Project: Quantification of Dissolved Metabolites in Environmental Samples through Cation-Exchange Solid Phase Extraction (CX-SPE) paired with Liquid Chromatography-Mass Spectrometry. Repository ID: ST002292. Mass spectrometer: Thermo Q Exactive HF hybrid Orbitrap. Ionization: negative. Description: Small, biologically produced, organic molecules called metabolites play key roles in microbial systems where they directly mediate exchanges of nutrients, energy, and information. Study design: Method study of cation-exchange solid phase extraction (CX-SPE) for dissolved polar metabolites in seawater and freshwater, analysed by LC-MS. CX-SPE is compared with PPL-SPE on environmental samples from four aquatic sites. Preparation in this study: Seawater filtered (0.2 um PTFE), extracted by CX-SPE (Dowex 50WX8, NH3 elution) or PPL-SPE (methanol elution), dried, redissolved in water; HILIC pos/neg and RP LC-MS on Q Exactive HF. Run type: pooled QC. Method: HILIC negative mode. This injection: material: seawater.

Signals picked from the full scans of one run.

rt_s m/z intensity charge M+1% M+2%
1189 197.083 4.1e4 - - -
1190 212.134 4.8e4 - - -
1190 124.059 4.7e4 - - -
1190 188.046 4.3e4 - - -
1191 271.095 4.0e4 - - -
1192 61.027 6.6e4 - - -
1192 187.098 5.2e4 - - -
1194 114.935 8.5e4 - - -
1195 207.052 4.3e4 - - -
1198 93.019 5.0e4 - - -
1200 61.017 2.6e5 - - -
1200 61.001 2.4e5 - - -
1200 90.970 1.8e5 - - -
1200 211.912 6.8e4 - - -
1200 212.017 6.8e4 - - -
1200 212.235 5.3e4 - - -
1201 61.998 7.1e4 - - -
1201 227.021 4.2e4 - - -
1201 134.054 3.9e4 - - -
1202 328.925 7.7e4 - - -
1202 254.919 6.3e4 - - -
1203 210.078 1.5e5 - - -
1203 93.045 8.4e4 - - -
1203 146.046 7.1e4 - - -
1203 189.041 6.5e4 - - -
1203 158.055 5.9e4 - - -
1203 229.073 5.7e4 - - -
1203 124.014 5.4e4 - - -
1203 174.041 5.1e4 - - -
1203 83.032 4.9e4 - - -
1203 108.027 4.8e4 - - -
1203 121.003 4.7e4 - - -
1203 109.003 4.6e4 - - -
1203 194.057 4.5e4 - - -
1203 190.081 4.5e4 - - -
1203 119.048 4.3e4 - - -
1203 167.046 4.2e4 - - -
1203 68.024 4.1e4 - - -
1203 124.039 4.1e4 - - -
1206 132.867 5.9e4 - - -
1206 151.070 5.4e4 - - -
1206 406.903 4.2e4 - - -
1207 197.083 5.7e4 - - -
1207 109.941 5.6e4 - - -
1207 191.019 4.2e4 - - -
1209 176.065 5.6e4 - - -
1209 258.100 5.1e4 - - -
1209 85.003 4.4e4 - - -
1209 174.030 4.1e4 - - -
1209 217.084 4.0e4 - - -
1210 101.060 1.4e5 - - -
1210 204.913 6.3e4 - - -
1211 98.955 9.4e4 - - -
1211 212.132 6.9e4 - - -
1212 131.043 5.8e4 - - -
1215 137.071 4.1e4 - - -
1215 103.029 3.9e4 - - -
1216 61.017 2.0e5 - - -
1216 96.987 4.4e4 - - -
1216 188.082 4.3e4 - - -
1216 221.068 4.2e4 - - -
1217 94.004 1.5e5 - - -
1217 115.014 7.9e4 - - -
1217 132.039 6.0e4 - - -
1217 212.016 6.0e4 - - -
1217 118.004 4.6e4 - - -
1218 137.940 1.6e5 - - -
1218 215.057 4.6e4 - - -
1219 242.176 5.0e4 - - -
1219 156.943 4.9e4 - - -
1220 244.906 7.1e4 - - -
1220 436.835 4.6e4 - - -
1220 186.067 4.2e4 - - -
1220 352.895 4.0e4 - - -
1221 61.027 6.9e4 - - -
1221 108.027 4.0e4 - - -
1222 172.070 6.1e4 - - -
1222 122.054 5.4e4 - - -
1222 124.014 5.1e4 - - -
1223 79.956 4.1e4 - - -
1225 209.068 4.6e4 - - -
1226 134.985 4.8e4 - - -
1226 143.045 4.4e4 - - -
1227 61.017 2.2e5 - - -
1227 137.046 1.2e5 - - -
1227 243.100 9.5e4 - - -
1227 436.833 4.7e4 - - -
1228 294.904 1.8e5 - - -
1228 114.935 9.3e4 - - -
1228 212.019 6.5e4 - - -
1228 286.923 5.7e4 - - -
1228 93.019 4.2e4 - - -
1229 129.045 5.8e4 - - -
1229 354.879 3.9e4 - - -
1233 61.017 2.1e5 - - -
1233 124.039 5.4e4 - - -
1234 61.017 3.1e5 - - -
1234 115.029 9.5e4 - - -
1234 212.235 4.6e4 - - -
1235 159.030 1.1e5 - - -
1235 135.067 1.0e5 - - -
1235 121.059 7.3e4 - - -
1235 221.068 4.6e4 - - -
1236 101.035 1.2e5 - - -
1236 110.024 1.2e5 - - -
1236 152.082 5.1e4 - - -
1236 187.073 4.7e4 - - -
1237 61.116 1.5e5 - - -
1238 61.002 2.6e5 - - -
1238 164.065 8.1e4 - - -
1238 240.089 8.0e4 - - -
1238 61.027 7.4e4 - - -
1238 227.022 5.6e4 - - -
1238 271.095 4.6e4 - - -
1238 149.082 4.5e4 - - -
1238 69.016 3.9e4 - - -
1238 273.111 3.9e4 - - -
1238 252.100 3.9e4 - - -
1239 312.012 4.0e4 - - -
1241 163.070 5.1e4 - - -
1242 125.899 5.9e4 - - -
1242 350.870 4.2e4 - - -
1243 115.039 1.1e5 - - -
1243 82.048 4.4e4 - - -
1245 227.019 5.6e4 - - -
1245 119.048 4.2e4 - - -
1245 201.089 4.1e4 - - -
1245 133.013 4.0e4 - - -
1246 125.899 6.6e4 - - -
1246 61.998 6.6e4 - - -
1246 75.993 5.0e4 - - -
1246 118.004 4.0e4 - - -
1246 148.070 4.0e4 - - -
1247 61.027 7.3e4 - - -
1247 314.887 5.2e4 - - -
1247 370.863 4.6e4 - - -
1247 228.051 4.1e4 - - -
1248 162.078 9.9e4 - - -
1248 174.954 6.6e4 - - -
1248 153.066 5.6e4 - - -
1248 110.037 4.2e4 - - -
1249 188.094 6.6e4 - - -
1250 200.094 1.1e5 - - -
1250 132.019 1.0e5 - - -
1250 176.057 9.2e4 - - -
1250 259.095 5.7e4 - - -
1250 253.084 5.2e4 - - -
1250 139.062 5.0e4 - - -
1250 146.046 4.5e4 - - -
1250 229.073 4.4e4 - - -
1250 235.084 4.4e4 - - -
1250 188.046 4.3e4 - - -
1250 149.071 4.2e4 - - -
1251 111.019 3.1e5 - - -
1251 96.056 2.2e5 - - -
1251 185.083 1.3e5 - - -
1251 203.093 1.2e5 - - -
1251 200.057 1.1e5 - - -
1251 229.084 8.6e4 - - -
1251 155.045 7.9e4 - - -
1251 116.034 6.9e4 - - -
1251 246.100 6.1e4 - - -
1251 211.062 5.8e4 - - -
1251 267.100 5.5e4 - - -
1251 195.052 5.0e4 - - -
1251 206.046 4.4e4 - - -
1251 69.016 4.2e4 - - -
1252 160.070 5.7e4 - - -
1252 187.073 4.7e4 - - -
1252 215.057 4.5e4 - - -
1252 212.236 4.4e4 - - -
1252 107.060 4.1e4 - - -
1252 159.011 4.0e4 - - -
1252 170.072 4.0e4 - - -
1253 143.070 4.0e4 - - -
1254 88.987 4.4e4 - - -
1256 157.011 6.8e4 - - -
1260 311.169 4.7e4 - - -
1265 61.998 6.9e4 - - -
1265 146.965 5.8e4 - - -
1265 128.046 4.8e4 - - -
1266 188.939 2.2e5 - - -
1266 140.965 9.3e4 - - -
1267 74.993 3.0e5 - - -
1267 61.027 7.3e4 - - -
1268 129.030 1.4e5 - - -
1268 116.958 6.3e4 - - -
1268 187.081 4.0e4 - - -
1269 89.023 6.5e4 - - -
1269 212.016 6.2e4 - - -
1269 154.025 4.7e4 - - -
1270 376.860 4.8e4 - - -
1271 232.924 6.1e4 - - -
1272 93.028 5.6e4 - - -
1273 164.057 5.7e4 - - -
1273 271.095 4.1e4 - - -
1274 208.934 6.8e4 - - -
1277 114.935 9.8e4 - - -
1277 143.035 8.0e4 - - -
1277 192.089 6.2e4 - - -
1277 194.952 4.3e4 - - -
1278 334.897 1.5e5 - - -
1278 158.072 9.2e4 - - -
1278 330.871 6.8e4 - - -
1278 312.902 5.6e4 - - -
1278 155.946 4.6e4 - - -
1279 268.925 9.3e4 - - -
1279 124.059 4.8e4 - - -
1279 187.073 4.0e4 - - -
1280 400.868 1.0e5 - - -
1280 227.013 5.7e4 - - -
1280 163.051 4.9e4 - - -
1280 206.046 4.1e4 - - -
1282 108.044 5.8e4 - - -
1283 199.062 8.7e4 - - -
1283 239.105 6.5e4 - - -
1283 186.067 5.2e4 - - -
1283 215.057 4.1e4 - - -
1283 170.072 4.1e4 - - -
1283 264.101 4.0e4 - - -
1284 158.035 1.1e5 - - -
1284 108.032 5.4e4 - - -
1284 167.046 4.4e4 - - -
1286 352.895 4.6e4 - - -
1287 230.105 1.0e5 - - -
1287 257.116 6.7e4 - - -
1287 149.083 5.9e4 - - -
1287 145.040 4.9e4 - - -
1287 92.013 4.8e4 - - -
1287 119.043 4.7e4 - - -
1288 187.062 3.1e5 1 13 -
1288 144.056 2.8e5 - - -
1288 166.061 2.6e5 - - -
1288 202.073 2.6e5 - - -
1288 190.073 2.4e5 - - -
1288 92.049 2.2e5 - - -
1288 139.050 2.0e5 - - -
1288 191.057 1.8e5 - - -
1288 135.030 1.4e5 - - -
1288 129.030 1.4e5 - - -
1288 147.030 1.2e5 - - -
1288 154.061 1.2e5 - - -
1288 126.030 1.2e5 - - -
1288 180.957 1.2e5 - - -
1288 104.024 1.2e5 - - -
1288 100.003 1.1e5 - - -
1288 162.030 9.4e4 - - -
1288 180.077 9.2e4 - - -
1288 168.077 8.8e4 - - -
1288 149.035 8.6e4 - - -
1288 232.084 8.6e4 - - -
1288 230.068 8.3e4 - - -
1288 185.046 8.2e4 - - -
1288 172.051 8.0e4 - - -
1288 207.088 7.6e4 - - -
1288 244.084 7.1e4 - - -
1288 170.046 7.0e4 - - -
1288 84.044 6.7e4 - - -
1288 125.071 6.4e4 - - -
1288 96.044 6.3e4 - - -
1288 212.017 6.0e4 - - -
1288 218.105 5.7e4 - - -
1288 221.068 5.6e4 - - -
1288 227.068 5.4e4 - - -
1288 269.116 5.4e4 - - -
1288 234.100 5.2e4 - - -
1288 188.046 5.1e4 - - -
1288 229.073 4.9e4 - - -
1288 174.041 4.8e4 - - -
1288 273.111 4.7e4 - - -
1288 217.084 4.6e4 - - -
1288 126.066 4.4e4 - - -
1288 259.095 4.3e4 - - -
1288 201.089 4.2e4 - - -
1288 231.100 4.0e4 - - -
1289 161.046 3.3e5 - - -
1289 61.996 3.1e5 - - -
1289 119.024 3.0e5 - - -
1289 146.035 2.9e5 - - -
1289 160.051 2.9e5 - - -
1289 152.046 2.9e5 - - -
1289 164.046 2.8e5 - - -
1289 113.035 2.7e5 - - -
1289 116.024 2.6e5 - - -
1289 198.078 2.6e5 - - -
1289 173.046 2.5e5 - - -
1289 140.046 2.5e5 - - -
1289 96.008 2.3e5 - - -
1289 67.029 2.2e5 - - -
1289 123.019 2.1e5 - - -
1289 178.062 2.0e5 - - -
1289 179.057 1.9e5 - - -
1289 127.050 1.9e5 - - -
1289 89.013 1.9e5 - - -
1289 84.019 1.9e5 - - -
1289 201.078 1.8e5 - - -
1289 138.030 1.7e5 - - -
1289 98.035 1.7e5 - - -
1289 134.071 1.7e5 - - -
1289 160.062 1.5e5 - - -
1289 151.062 1.4e5 - - -
1289 188.057 1.4e5 - - -
1289 205.073 1.4e5 - - -
1289 151.051 1.4e5 - - -
1289 161.082 1.4e5 - - -
1289 165.077 1.3e5 - - -
1289 164.082 1.3e5 - - -
1289 61.017 1.3e5 - - -
1289 117.020 1.3e5 - - -
1289 110.024 1.3e5 - - -
1289 158.046 1.3e5 - - -
1289 142.040 1.2e5 - - -
1289 112.039 1.1e5 - - -
1289 137.046 1.1e5 - - -
1289 177.041 1.1e5 - - -
1289 211.073 9.3e4 - - -
1289 94.040 8.7e4 - - -
1289 147.019 8.7e4 - - -
1289 141.066 8.5e4 - - -
1289 255.100 8.3e4 - - -
1289 169.051 8.3e4 - - -
1289 181.073 8.1e4 - - -
1289 168.041 8.0e4 - - -
1289 155.035 7.6e4 - - -
1289 153.030 7.6e4 - - -
1289 123.030 7.5e4 - - -
1289 218.068 7.4e4 - - -
1289 226.073 7.4e4 - - -
1289 220.084 7.1e4 - - -
1289 215.094 6.6e4 - - -
1289 112.003 6.5e4 - - -
1289 192.077 6.5e4 - - -
1289 180.041 6.1e4 - - -
1289 126.019 5.9e4 - - -
1289 112.051 5.3e4 - - -
1289 215.068 4.4e4 - - -
1289 102.019 4.4e4 - - -
1289 146.046 4.2e4 - - -
1290 61.001 3.3e5 - - -
1290 133.040 3.2e5 - - -
1290 61.017 3.1e5 - - -
1290 172.062 2.4e5 - - -
1290 114.019 2.3e5 - - -
1290 100.039 2.3e5 - - -
1290 150.030 2.1e5 - - -
1290 173.083 2.1e5 - - -
1290 216.089 2.0e5 - - -
1290 193.073 1.9e5 - - -
1290 135.055 1.8e5 - - -
1290 184.062 1.6e5 - - -
1290 174.067 1.6e5 - - -
1290 119.060 1.3e5 - - -
1290 191.093 1.3e5 - - -
1290 176.046 1.3e5 - - -
1290 204.089 1.3e5 - - -
1290 101.023 1.2e5 - - -
1290 196.062 1.2e5 - - -
1290 141.030 1.1e5 - - -
1290 176.082 1.1e5 - - -
1290 246.930 1.1e5 - - -
1290 135.019 1.1e5 - - -
1290 190.062 1.0e5 - - -
1290 174.078 1.0e5 - - -
1290 128.034 9.9e4 - - -
1290 87.019 9.2e4 - - -
1290 182.057 9.1e4 - - -
1290 203.057 8.6e4 - - -
1290 227.057 8.6e4 - - -
1290 61.036 8.4e4 - - -
1290 95.060 8.3e4 - - -
1290 157.011 8.1e4 - - -
1290 88.003 7.5e4 - - -
1290 119.035 6.7e4 - - -
1290 211.912 5.9e4 - - -
1290 209.068 5.4e4 - - -
1290 103.029 5.3e4 - - -
1290 112.014 5.0e4 - - -
1290 139.014 4.9e4 - - -
1290 271.095 4.6e4 - - -
1290 212.236 4.3e4 - - -
1290 174.030 4.2e4 - - -
